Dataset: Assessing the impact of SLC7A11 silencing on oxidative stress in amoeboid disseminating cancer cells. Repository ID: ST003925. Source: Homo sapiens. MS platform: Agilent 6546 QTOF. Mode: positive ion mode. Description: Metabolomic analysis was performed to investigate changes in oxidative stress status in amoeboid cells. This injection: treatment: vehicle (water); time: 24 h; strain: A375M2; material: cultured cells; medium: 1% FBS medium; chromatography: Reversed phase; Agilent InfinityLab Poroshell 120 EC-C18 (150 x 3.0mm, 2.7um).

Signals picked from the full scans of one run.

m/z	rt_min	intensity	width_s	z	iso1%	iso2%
195.111	9.92	1.3e4	7	-	-	-
158.080	9.92	1.0e4	5	-	-	-
302.890	9.92	1.0e4	116	-	-	-
759.394	9.92	9.0e3	11	1	36	-
495.238	9.94	2.3e4	5	1	32	13
298.138	9.94	6.0e3	5	-	-	-
640.890	9.94	6.0e3	14	-	-	-
521.254	9.96	1.7e4	6	-	-	-
106.085	9.97	2.0e4	4	-	-	-
171.098	9.97	1.0e4	9	-	-	-
303.139	9.97	9.6e3	5	-	-	-
248.220	9.97	6.5e3	4	-	-	-
418.864	9.97	5.7e3	10	-	-	-
541.259	9.99	3.5e4	4	1	23	-
498.801	9.99	3.4e4	5	2	44	-
996.594	9.99	2.6e4	6	1	66	30
503.304	9.99	2.1e4	6	-	-	-
653.332	9.99	1.7e4	5	1	29	-
593.272	9.99	7.9e3	4	-	-	-
703.410	10.01	3.1e4	5	1	35	-
246.933	10.01	2.3e4	134	-	-	-
757.408	10.01	1.8e4	9	1	58	26
334.220	10.01	1.7e4	5	-	-	-
348.115	10.01	5.7e3	4	-	-	-
429.142	10.02	2.6e4	4	1	20	-
169.096	10.02	1.7e4	6	-	-	-
216.122	10.02	1.4e4	7	-	-	-
251.101	10.02	1.4e4	6	-	-	-
504.240	10.02	1.1e4	5	-	-	-
483.152	10.02	1.1e4	6	-	-	-
326.115	10.02	1.1e4	5	-	-	-
803.419	10.02	1.1e4	10	1	50	-
196.916	10.02	9.2e3	34	-	-	-
596.131	10.02	8.1e3	5	-	-	-
772.093	10.02	7.7e3	6	-	-	-
253.117	10.02	6.8e3	5	-	-	-
602.146	10.02	6.4e3	6	-	-	-
625.279	10.06	2.0e4	5	1	27	-
288.179	10.06	1.2e4	4	-	-	-
316.147	10.06	1.0e4	5	-	-	-
